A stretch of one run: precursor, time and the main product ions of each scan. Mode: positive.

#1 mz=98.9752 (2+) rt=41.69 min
   Product m/z        rel_int
       56.9650           1000
       57.0450             36
       71.0491             44
       98.9753            414
      116.9858            431

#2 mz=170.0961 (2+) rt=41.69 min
   Product m/z        rel_int
       59.0606             21
       68.0495             22
       70.0652             44
       92.0494             84
       93.0572             79
      111.0916            275
      170.0963           1000
      175.9718             13

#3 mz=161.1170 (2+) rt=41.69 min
   Product m/z        rel_int
       55.0544             34
       57.0701             73
       59.0493             33
       59.0606             60
       60.0446             45
       76.6962             30
       84.0443             36
       85.0283             34
       87.0440            717
       96.9951             75
      101.0084             52
      102.0548             41
      105.0697             58
      116.4714             36
      119.0190           1000
      119.0855            134
      120.0654             40
      133.0313             31
      133.0647            430
      133.1009            129
      137.0294            376
      143.0361             45
      144.1017             36
      149.7850             35
      156.7209             32
      168.6992             33
      179.0398             43

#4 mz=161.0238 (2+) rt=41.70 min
   Product m/z        rel_int
       57.0701             72
       59.0606             65
       60.0446             73
       72.0808             44
       80.0344             31
       80.8589             31
       87.0440            662
       96.9951             45
      101.0083            141
      102.0551             34
      105.0698            122
      119.0190           1000
      119.0855             74
      120.0654             38
      133.0647            325
      133.1009             47
      137.0295            324
      143.0357            141
      143.0864             38
      144.1020             73
      164.1574             33
      179.1459             35

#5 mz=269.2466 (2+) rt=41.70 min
   Product m/z        rel_int
       55.0545            162
       57.0701            348
       67.0543             91
       69.0699            354
       71.0855            134
       81.0698            237
       83.0854            357
       85.1011             89
       93.0698            119
       95.0855            222
       97.0648            121
       97.1011            298
      107.0854            160
      109.1012            146
      111.0076            203
      111.0803             67
      111.1167             78
      121.1011            196
      123.1166             80
      125.0959             61
      135.1167            213
      139.0025           1000
      149.1324            166
      157.0131            331
      163.1480             85
      219.2105             69
      237.2209             54
      251.1791             47

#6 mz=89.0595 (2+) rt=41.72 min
   Product m/z        rel_int
       55.0545             35
       58.0289            246
       71.0685             57
       72.0444            161
       72.0807            172
       81.3668             29
       89.0596           1000
       93.2685             33
      102.7769             32

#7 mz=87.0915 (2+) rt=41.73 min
   Product m/z        rel_int
       59.0493             22
       59.0606             42
       70.0651            543
       87.0916           1000

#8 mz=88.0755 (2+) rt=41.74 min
   Product m/z        rel_int
       60.0446             17
       70.0651            330
       71.0491             19
       71.0685             35
       72.9981             27
       88.0756           1000

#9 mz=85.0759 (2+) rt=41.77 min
   Product m/z        rel_int
       52.7065             12
       55.1734             11
       56.0497             22
       57.0337             14
       57.0701             31
       58.0654            144
       59.2824             12
       59.9036             11
       60.0148             12
       61.8139             12
       62.4158             13
       67.0543             84
       68.0495            349
       68.4192             13
       71.6456             13
       76.3431             13
       77.0417             12
       78.6988             14
       82.4573             15
       85.0760           1000

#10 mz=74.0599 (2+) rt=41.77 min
   Product m/z        rel_int
       56.0497            219
       57.0337            347
       74.0600           1000

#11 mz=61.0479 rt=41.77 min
   Product m/z        rel_int
       61.0416            176
       61.0479           1000

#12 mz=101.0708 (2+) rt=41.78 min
   Product m/z        rel_int
       53.0025             73
       55.0545            318
       56.0498            202
       57.0701            988
       59.0606           1000
       60.0446            219
       72.0808             47
       83.0604             54
       84.0443             70
      101.0709            269

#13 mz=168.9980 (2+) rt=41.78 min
   Product m/z        rel_int
       57.0701              6
       81.0698             21
       85.0283             16
       95.0854             15
      109.0648             43
      111.0916             20
      123.0803             17
      123.1167             15
      156.9618              6
      158.9776             58
      168.9982           1000
      174.9724            136
      187.0087             16

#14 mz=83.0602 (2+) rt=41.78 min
   Product m/z        rel_int
       53.0389             29
       55.0545            870
       56.0497            517
       83.0603           1000

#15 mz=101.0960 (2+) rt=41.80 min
   Product m/z        rel_int
       53.0025             54
       55.0545            280
       56.0498            199
       57.0701            831
       59.0606           1000
       60.0446            220
       72.0808             35
       83.0603             64
       84.0443             84

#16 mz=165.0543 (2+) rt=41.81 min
   Product m/z        rel_int
       69.0335            104
       81.0698             61
      109.0647             72
      123.0440           1000
      137.0597            400
      165.0545            912

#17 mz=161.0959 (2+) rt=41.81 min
   Product m/z        rel_int
       59.0606              7
       87.0440             32
       91.0542              8
      105.0699             67
      119.0188             22
      119.0856              9
      121.0647             25
      133.0648             29
      133.1012             82
      137.0296              8
      143.0856              9
      146.0726             59
      161.0961           1000

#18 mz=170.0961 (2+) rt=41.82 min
   Product m/z        rel_int
       59.0606             26
       68.0495             27
       70.0652             47
       92.0494             80
       93.0572             84
      111.0916            358
      112.0755             17
      170.0963           1000
      175.9721             16

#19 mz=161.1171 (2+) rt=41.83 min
   Product m/z        rel_int
       57.0701            121
       87.0440            620
       91.0541            154
      105.0698            815
      119.0189            277
      119.0856            157
      121.0648            432
      133.0647            475
      133.1011           1000
      137.0291             79
      143.0858            175
      146.0726            796

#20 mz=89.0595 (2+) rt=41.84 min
   Product m/z        rel_int
       58.0290            683
       64.3028             23
       65.6025             21
       71.0685             59
       72.0445            191
       72.0808            155
       77.3270             23
       89.0596           1000
      101.6659             25
      105.6120             21
      105.6156             22

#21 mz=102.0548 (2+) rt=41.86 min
   Product m/z        rel_int
       56.0498           1000
       57.0702            110
       58.0654             51
       58.0735             87
       59.0606             60
       60.0446            138
       60.0639             46
       74.0600             73
       84.0444            258
       84.0808            129
      102.0549            209

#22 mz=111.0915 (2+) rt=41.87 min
   Product m/z        rel_int
       55.0181             25
       55.0545             57
       68.0495             41
       68.9971             84
       69.0699            174
       70.0652            208
       83.0491              7
       83.0603              7
       93.0697             13
       94.0650             17
      111.0916           1000

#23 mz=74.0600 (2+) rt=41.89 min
   Product m/z        rel_int
       56.0498            223
       57.0338            344
       74.0600           1000

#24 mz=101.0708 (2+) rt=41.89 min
   Product m/z        rel_int
       53.0025             49
       55.0545            203
       56.0498            160
       57.0701            698
       59.0606           1000
       60.0446            219
       83.0603             56
       84.0444             53
      101.0709            218

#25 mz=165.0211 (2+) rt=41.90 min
   Product m/z        rel_int
       69.0335            219
       78.9847             15
       81.0698             13
       96.9951             53
      109.0647             16
      109.1011             12
      119.0190             10
      123.0440            151
      137.0265             16
      137.0598             63
      147.0105             28
      148.0870             12
      165.0213           1000

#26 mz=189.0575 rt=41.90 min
   Product m/z        rel_int
       69.0336            507
       96.9951             85
      165.0214           1000

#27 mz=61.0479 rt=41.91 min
   Product m/z        rel_int
       61.0286            411
       61.0416            177
       61.0479           1000

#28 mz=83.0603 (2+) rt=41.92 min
   Product m/z        rel_int
       53.0389             27
       55.0545            832
       56.0498            538
       83.0603           1000

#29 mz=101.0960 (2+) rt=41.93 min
   Product m/z        rel_int
       53.0025             52
       55.0545            222
       56.0498            108
       57.0701            703
       59.0606           1000
       60.0446            221
       83.0603             53
       84.0444             47

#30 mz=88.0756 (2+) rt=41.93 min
   Product m/z        rel_int
       60.0446             14
       70.0652            354
       71.0492             28
       71.0686             26
       72.9980             25
       88.0757           1000

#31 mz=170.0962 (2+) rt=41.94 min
   Product m/z        rel_int
       59.0606             32
       68.0495             33
       70.0651             66
       92.0494             78
       93.0573             83
      111.0916            496
      170.0964           1000

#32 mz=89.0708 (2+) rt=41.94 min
   Product m/z        rel_int
       55.0545             59
       58.0290           1000
       71.0685             61
       72.0443            100
       72.0808             69
       89.0708            345

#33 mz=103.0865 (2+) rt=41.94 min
   Product m/z        rel_int
       59.0606           1000
       62.0603            121
       85.0760             83
       86.0599             68
       91.6234             37
      103.0865            422

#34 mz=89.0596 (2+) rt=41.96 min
   Product m/z        rel_int
       58.0290           1000
       71.0684             43
       72.0443            121
       72.0807             90
       89.0596            874
      107.0702             32

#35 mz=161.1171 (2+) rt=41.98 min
   Product m/z        rel_int
       52.0574             38
       60.6009             35
       68.0496            307
       69.4363             38
       73.4133             42
       79.0290            682
       87.0440           1000
       93.0447            287
       96.5148             40
       96.9953             53
       99.2461             35
      101.4985             41
      102.1064             37
      104.3058             38
      105.0699            220
      112.2570             35
      114.2465             41
      119.0190             55
      119.0855             61
      120.0556            755
      121.0635             52
      129.5450             41
      132.6275             37
      133.0648            393
      134.0715             52
      158.4942             44
      169.2420             42
      171.4070             45

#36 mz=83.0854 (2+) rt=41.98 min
   Product m/z        rel_int
       53.0025             31
       55.0545           1000
       56.0498            337
       83.0855             68

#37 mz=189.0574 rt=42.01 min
   Product m/z        rel_int
       69.0335            575
       96.9951             91
      137.0265             40
      147.0106             31
      165.0213           1000

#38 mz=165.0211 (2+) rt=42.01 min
   Product m/z        rel_int
       57.0701             11
       69.0335            232
       78.9846             11
       81.0698             11
       95.0855             14
       96.9951             55
      107.0854             17
      109.1011             14
      119.0856             18
      123.0803             27
      123.1166             10
      137.0263             13
      142.0348             11
      147.0107             22
      147.0802              9
      165.0213           1000

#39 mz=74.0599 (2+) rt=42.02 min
   Product m/z        rel_int
       56.0498            101
       57.0337            243
       74.0600           1000

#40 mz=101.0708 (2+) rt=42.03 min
   Product m/z        rel_int
       53.0025             82
       55.0545            304
       57.0701           1000
       59.0494             76
       59.0606            377
       60.0446            319
      101.0708             55

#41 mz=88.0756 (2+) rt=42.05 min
   Product m/z        rel_int
       60.0446             17
       70.0652            304
       71.0492             28
       72.9981             31
       88.0756           1000

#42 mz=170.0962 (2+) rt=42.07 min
   Product m/z        rel_int
       59.0606             58
       68.0495             75
       69.0699             37
       70.0652            148
       92.0494             90
       93.0572             74
      111.0916            946
      112.0755             36
      128.1433            105
      170.0963           1000

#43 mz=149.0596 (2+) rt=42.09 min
   Product m/z        rel_int
       65.0387             51
       93.0335             29
       93.0698             47
      105.0334            678
      107.0854             52
      121.0283            305
      121.0395             75
      121.1011             34
      149.0596           1000

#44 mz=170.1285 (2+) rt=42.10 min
   Product m/z        rel_int
       59.0606             58
       68.0495             77
       70.0651            161
       92.0494             77
       93.0572             64
      111.0916           1000
      112.0755             36
      128.1433             72
      170.1286             95

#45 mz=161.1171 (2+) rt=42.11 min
   Product m/z        rel_int
       52.0117             38
       55.0544             48
       57.0701            181
       57.5309             40
       78.5387             42
       80.1977             44
       81.0697             54
       81.7402             46
       83.7081             46
       85.8269             42
       87.0439           1000
       91.0542             80
       91.9084             50
       96.9951             61
      102.6371             52
      105.0698            282
      113.7133             45
      115.4290             47
      119.0854            396
      125.5216             45
      133.0647            190
      133.1010            295

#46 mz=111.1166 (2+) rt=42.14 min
   Product m/z        rel_int
       55.0181             49
       55.0545            268
       68.0495            127
       68.9972            181
       69.0699           1000
       70.0652            414
       83.0854             54
       93.0698             36

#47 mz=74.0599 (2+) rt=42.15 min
   Product m/z        rel_int
       56.0497             93
       57.0337            160
       74.0600           1000

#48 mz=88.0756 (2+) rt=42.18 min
   Product m/z        rel_int
       70.0652            389
       71.0492             33
       72.9980             39
       88.0756           1000

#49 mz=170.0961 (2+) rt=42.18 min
   Product m/z        rel_int
       59.0606             67
       68.0495             79
       70.0651            153
       92.0494             64
       93.0572             55
      111.0916           1000
      112.0756             35
      170.0963            693

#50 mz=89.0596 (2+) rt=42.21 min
   Product m/z        rel_int
       57.6813             24
       58.0290            550
       64.7918             22
       69.7788             32
       71.0685             50
       72.0443            108
       72.0807            155
       79.3674             22
       80.5217             24
       83.5841             25
       89.0596           1000
       95.0251             25
      101.3259             26
      109.1146             30

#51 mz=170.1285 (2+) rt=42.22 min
   Product m/z        rel_int
       59.0606             58
       68.0495             80
       70.0651            150
       92.0494             54
       93.0572             52
      111.0916           1000
      112.0756             38
      170.1286            111

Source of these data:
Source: Mus musculus
Acquired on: Thermo Exactive Plus Orbitrap
Time: 9 h
Material: bone marrow-derived macrophages
Genotype: wild type
Treatment: cystine starvation plus LPS
Method: HILIC, positive mode
Run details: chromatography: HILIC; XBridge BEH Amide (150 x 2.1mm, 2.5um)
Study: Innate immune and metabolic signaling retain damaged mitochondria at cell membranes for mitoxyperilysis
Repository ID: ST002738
